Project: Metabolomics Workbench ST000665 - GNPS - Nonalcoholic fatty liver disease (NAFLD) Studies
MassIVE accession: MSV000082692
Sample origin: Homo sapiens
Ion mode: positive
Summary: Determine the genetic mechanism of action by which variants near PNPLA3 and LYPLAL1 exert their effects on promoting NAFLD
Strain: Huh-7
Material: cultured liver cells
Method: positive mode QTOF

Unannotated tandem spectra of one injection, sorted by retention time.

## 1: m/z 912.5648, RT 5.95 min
# Mass	norm. int. %
184.0731	12
718.5360	100
912.5641	25

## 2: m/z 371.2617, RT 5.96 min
# Mass	norm. int. %
59.0608	8
116.9699	38
134.9823	5
135.9360	4
136.9304	4
162.9463	39
180.9598	4
195.0361	70
222.0214	5
264.2735	15
268.2590	10
268.9567	11
329.0114	35
353.0514	9
353.3951	16
354.3760	7
362.2615	36
371.2667	100

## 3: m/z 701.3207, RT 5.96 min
# Mass	norm. int. %
86.0959	3
184.0750	100
560.4498	5
560.4832	31
560.5166	5
589.5068	5
683.5690	5
684.4937	7

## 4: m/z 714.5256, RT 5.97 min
# Mass	norm. int. %
184.0735	6
542.4913	3
573.4877	100
666.4794	5
703.5698	15

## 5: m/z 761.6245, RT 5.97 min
# Mass	norm. int. %
184.0742	31
685.5630	1
703.5743	100
761.6154	19

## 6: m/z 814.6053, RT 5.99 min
# Mass	norm. int. %
184.0738	15
341.3054	2
342.3072	1
627.5297	6
628.5397	10
629.5405	38
756.5530	100

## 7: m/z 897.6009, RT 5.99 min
# Mass	norm. int. %
184.0736	20
685.5640	1
703.5746	100
897.6008	19

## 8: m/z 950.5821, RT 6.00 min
# Mass	norm. int. %
184.0736	10
756.5534	100
950.5815	24

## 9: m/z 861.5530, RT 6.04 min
# Mass	norm. int. %
120.0216	2
339.2891	5
627.5336	100
779.5380	1
801.5411	9
844.5217	15
861.5503	24

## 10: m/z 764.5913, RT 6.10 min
# Mass	norm. int. %
184.0741	7
337.2740	5
339.2899	7
579.5302	3
623.5015	100
706.5380	29

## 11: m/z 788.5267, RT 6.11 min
# Mass	norm. int. %
184.0732	12
385.2725	4
603.5330	44
647.5017	100
728.5176	5
730.5364	48
788.5245	100

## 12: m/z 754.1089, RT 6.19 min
# Mass	norm. int. %
146.9807	10
184.0734	20
185.0791	3
549.4863	25
571.4680	71
611.5025	3
612.5034	20
613.5049	18
695.4600	100
732.5504	23
733.5527	35
734.5585	17
752.1257	4

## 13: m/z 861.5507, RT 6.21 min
# Mass	norm. int. %
120.0213	2
184.0761	2
341.3035	4
625.5121	1
627.5307	100
720.4589	1
744.5544	1
779.5437	2
844.5234	15
861.5478	27

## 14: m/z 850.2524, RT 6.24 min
# Mass	norm. int. %
221.0849	1
223.0636	4
266.9996	5
281.0502	10
297.0829	4
341.0177	11
355.0693	49
359.0289	1
371.1020	30
415.0342	2
429.0900	15
445.1197	19
503.1097	4
519.1417	2
577.1249	3
616.5410	3
815.2126	15
850.2480	100

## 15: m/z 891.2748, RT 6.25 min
# Mass	norm. int. %
59.0630	5
184.0734	3
341.3054	6
342.3217	5
343.3109	2
629.5516	22
630.5529	57
631.5557	100
732.5555	2
733.5494	2
754.5403	2
830.5009	2
830.5330	2
831.4837	5
831.5298	17
832.5788	9
833.5858	26
891.2747	45

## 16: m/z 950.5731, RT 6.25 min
# Mass	norm. int. %
184.0731	10
755.5487	2
756.5505	100
890.5623	1
950.5807	24

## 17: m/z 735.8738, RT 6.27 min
# Mass	norm. int. %
124.9998	3
184.0734	100
185.0762	45
186.0777	35
187.0800	5
606.5428	2
720.5405	2
721.5579	4
732.5527	6
733.2036	4
733.5556	4

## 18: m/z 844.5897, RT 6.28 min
# Mass	norm. int. %
125.0048	4
184.0743	100
496.3548	7
627.5219	19
627.5500	7
628.5459	4
655.5627	73
659.6003	4
745.5397	5
745.5662	7
785.4404	12
786.5872	22
786.6185	13
806.5336	4
806.5710	22
826.5782	3
826.6066	3
827.5523	3

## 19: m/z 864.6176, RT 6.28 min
# Mass	norm. int. %
184.0723	15
624.5118	2
630.5571	3
679.5681	2
765.5449	1
806.5664	100
864.6089	16

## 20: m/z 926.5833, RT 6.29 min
# Mass	norm. int. %
184.0733	11
732.5512	100
926.5798	20

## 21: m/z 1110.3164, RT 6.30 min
# Mass	norm. int. %
184.0716	18
571.4705	4
695.4500	4
695.4657	3
696.4559	3
717.5977	3
720.5563	16
721.5503	10
722.5544	7
732.5534	100
733.5547	63
734.5579	24
754.5262	47
755.5353	53
756.5423	21
756.5788	4
1011.7679	3
1110.3203	83

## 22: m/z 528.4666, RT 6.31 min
# Mass	norm. int. %
83.0866	1
95.0873	1
109.1028	1
135.1166	1
183.1745	1
229.1794	8
237.2212	2
257.2114	28
283.2270	15
285.2418	18
311.2582	34
339.2874	11
493.4232	100
511.4354	8
528.4603	25

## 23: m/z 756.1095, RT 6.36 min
# Mass	norm. int. %
146.9793	2
184.0726	100
185.0751	3
550.4903	3
571.4632	3
572.4720	8
573.4729	3
695.4621	5
696.4623	7
697.4522	3
697.4703	3
721.4922	2
732.5504	20
733.5478	12
734.5373	3
734.5636	13
735.5515	7
754.5322	14

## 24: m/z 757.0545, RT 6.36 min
# Mass	norm. int. %
124.9983	2
146.9823	3
184.0725	100
185.0764	5
571.4634	3
572.4686	2
573.4811	2
597.4882	5
695.4614	4
696.4608	4
697.4661	3
721.4946	3
722.4825	4
732.5539	32
733.5536	24
754.5317	35
755.5359	25
757.0471	14

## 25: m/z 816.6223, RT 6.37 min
# Mass	norm. int. %
184.0731	16
629.5518	2
630.5518	3
631.5560	16
675.5246	3
758.5681	100
782.5706	2

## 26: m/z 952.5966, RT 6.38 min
# Mass	norm. int. %
184.0729	10
758.5679	100
952.5959	21

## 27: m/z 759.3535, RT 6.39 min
# Mass	norm. int. %
86.0993	4
125.0016	8
166.0643	2
184.0748	100
184.8517	2
184.9645	5
185.0773	35
494.3232	1
495.3274	1
522.3547	1
523.3583	1
576.5070	2
757.1359	13
759.3644	1

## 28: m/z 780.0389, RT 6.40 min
# Mass	norm. int. %
146.9831	5
184.0751	92
185.0780	10
575.5057	10
593.5556	2
594.5535	20
595.5565	5
597.4864	48
638.5232	17
639.5239	5
721.4797	55
721.5598	11
732.5586	9
733.5599	12
734.5671	7
758.5709	78
759.5717	100
760.5767	46

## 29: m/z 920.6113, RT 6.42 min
# Mass	norm. int. %
605.5466	1
641.4921	1
643.5659	100
649.5181	3
833.5828	1
903.5970	12
920.6180	11

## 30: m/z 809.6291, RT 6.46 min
# Mass	norm. int. %
86.0992	2
125.0014	5
184.0746	100
185.0776	32
523.3570	2
806.9841	11

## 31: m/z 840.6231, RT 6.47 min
# Mass	norm. int. %
184.0748	14
599.4991	1
600.5055	4
655.5635	17
741.5257	4
782.5673	100
840.6118	19

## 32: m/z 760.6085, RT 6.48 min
# Mass	norm. int. %
86.0980	2
125.0005	5
184.0741	100
185.0770	49
186.0785	22
746.5692	2
758.1286	10
758.5680	2

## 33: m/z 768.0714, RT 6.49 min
# Mass	norm. int. %
184.0732	3
339.2892	8
340.2935	8
341.2975	1
625.5177	11
626.5211	100
627.5252	43
758.5656	6
759.5682	9
760.5696	4

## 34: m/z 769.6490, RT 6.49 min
# Mass	norm. int. %
184.0731	2
339.2890	3
340.2927	6
341.2971	4
342.2985	2
580.5374	3
586.4910	2
625.5162	2
626.5214	23
627.5253	20
628.5284	100
710.4808	3
758.5684	5

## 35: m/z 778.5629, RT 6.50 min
# Mass	norm. int. %
184.0733	3
593.5493	25
637.5178	100
720.5532	5

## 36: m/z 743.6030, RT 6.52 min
# Mass	norm. int. %
184.0735	15
600.5062	3
601.5171	10
602.5210	100

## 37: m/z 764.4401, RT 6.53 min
# Mass	norm. int. %
184.0737	5
253.2549	2
327.2935	1
340.2866	1
579.5341	100
623.4989	68
721.4745	1
746.5710	5
747.5823	1
758.5725	2
759.5643	3

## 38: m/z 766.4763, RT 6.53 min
# Mass	norm. int. %
203.1800	5
265.2531	4
269.2268	3
330.2797	6
339.2886	23
361.2740	3
393.3001	3
462.2975	2
480.3085	3
623.5175	5
625.5145	100
626.5688	6
626.5974	2
626.9439	5
627.1558	8
627.3505	7
627.5375	6
764.0820	3

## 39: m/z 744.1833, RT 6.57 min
# Mass	norm. int. %
184.0730	9
601.5176	12
602.5225	58
603.5258	100

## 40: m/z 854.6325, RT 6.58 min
# Mass	norm. int. %
184.0740	14
625.5172	2
626.5217	9
669.5848	2
767.5400	10
796.5840	100
854.6377	23

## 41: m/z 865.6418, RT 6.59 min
# Mass	norm. int. %
184.0725	1
339.2922	5
457.1965	3
458.2078	2
500.2716	1
625.5159	97
629.5467	7
631.5609	19
762.4461	13
766.5339	100
778.5356	3
804.4937	2
805.4879	41
807.5706	7
807.5953	3
848.5529	5
865.6355	17

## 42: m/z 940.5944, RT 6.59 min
# Mass	norm. int. %
184.0735	10
746.5692	100
940.5955	24

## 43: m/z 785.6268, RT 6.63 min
# Mass	norm. int. %
86.0978	2
125.0002	6
184.0734	100
185.0763	36
783.0663	12

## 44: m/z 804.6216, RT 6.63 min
# Mass	norm. int. %
184.0735	16
619.5638	8
663.5322	12
746.5661	100

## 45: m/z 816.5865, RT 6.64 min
# Mass	norm. int. %
184.0737	21
631.5638	31
675.5328	80
758.5671	100

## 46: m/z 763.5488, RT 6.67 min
# Mass	norm. int. %
184.0731	100
185.0769	21
186.0785	16
577.5228	7
578.5230	68
601.5141	42
622.5421	6
705.5613	6
732.5568	7
734.5703	7
735.4913	6
735.5621	8
736.5675	6
746.5674	40
754.5345	10
754.5965	7
755.5286	6
758.5613	35

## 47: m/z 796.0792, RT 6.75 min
# Mass	norm. int. %
125.0002	3
184.0735	100
185.0772	2
528.3460	2
612.5013	2
623.5001	7
624.5050	6
653.5431	2
654.5375	7
747.4802	5
748.4889	4
760.5797	2
782.5656	2
784.5814	51
785.5855	28
786.6107	2
794.0355	3
796.0676	9

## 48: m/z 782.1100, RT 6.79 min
# Mass	norm. int. %
146.9809	6
184.0733	67
185.0775	9
186.0789	2
354.3029	2
467.2567	2
577.5234	9
599.4978	29
639.5356	2
640.5348	20
641.5399	9
723.4888	45
760.5806	77
761.5837	100
762.5912	43
763.5785	2
780.5908	2

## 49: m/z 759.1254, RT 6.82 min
# Mass	norm. int. %
86.0992	1
124.9980	3
184.0732	100
185.0773	9
617.5484	3
618.5427	1
734.5786	1
735.5670	2
756.5557	1
757.5625	3

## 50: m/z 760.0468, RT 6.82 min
# Mass	norm. int. %
86.0980	4
125.0005	10
166.0636	2
184.0739	100
184.8513	2
184.9639	6
185.0707	1
185.1694	2
478.3279	2
496.3412	6
504.3451	3
522.3542	2
577.5178	3
758.1447	14

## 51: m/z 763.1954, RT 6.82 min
# Mass	norm. int. %
86.0975	2
124.9998	4
184.0737	100
185.0766	36
186.0780	20
187.0801	2
748.5833	3
760.1440	2
760.5836	4
761.1411	2

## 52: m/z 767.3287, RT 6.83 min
# Mass	norm. int. %
184.0751	4
339.2875	6
340.2861	1
341.3066	1
342.3135	1
578.5267	3
624.5025	2
625.5153	11
626.5192	100
732.5705	2
761.6029	2

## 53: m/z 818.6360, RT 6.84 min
# Mass	norm. int. %
184.0732	15
677.5497	8
760.5836	100
818.6348	14

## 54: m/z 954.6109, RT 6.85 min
# Mass	norm. int. %
184.0734	10
760.5853	100
954.6125	22

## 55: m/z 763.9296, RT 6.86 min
# Mass	norm. int. %
86.0974	2
125.0000	4
184.0737	100
185.0767	46
186.0780	34
187.0807	5
748.5828	3
749.5880	3
760.5818	4
761.1490	6
761.5857	4

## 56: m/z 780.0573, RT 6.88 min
# Mass	norm. int. %
184.0727	3
353.3036	5
478.3277	5
479.3348	2
504.3423	6
505.3522	2
577.5161	2
578.5280	1
639.5323	100
651.4414	1
651.9374	2
760.5930	1
761.5940	2
780.0602	40

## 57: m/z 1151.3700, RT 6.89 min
# Mass	norm. int. %
184.0731	11
599.4985	3
723.4885	6
732.5507	1
748.5859	20
749.6193	1
760.5816	100
761.5837	19
762.6039	4
774.6186	1
782.5624	66
783.5620	4
783.5876	1
786.5972	14
787.5990	2
808.5840	2
1151.3540	29

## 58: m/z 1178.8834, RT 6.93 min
# Mass	norm. int. %
184.0731	19
504.3516	5
522.3530	4
749.5786	5
760.5851	26
761.5900	16
775.6025	3
782.5621	5
783.5610	6
784.5748	9
786.6000	100
787.6057	32
788.6041	14
808.5749	10
809.5818	16
810.5939	28
811.6026	15
1178.8793	18

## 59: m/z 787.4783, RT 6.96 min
# Mass	norm. int. %
86.0979	4
125.0003	9
166.0627	2
184.0731	100
184.8508	3
184.8667	1
184.9634	7
185.0757	35
504.3429	2
505.3470	3
522.3522	4
523.3576	5
604.5360	2
785.0794	18

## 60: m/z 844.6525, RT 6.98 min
# Mass	norm. int. %
184.0732	13
604.5367	2
745.5541	1
786.5968	100
844.6481	15
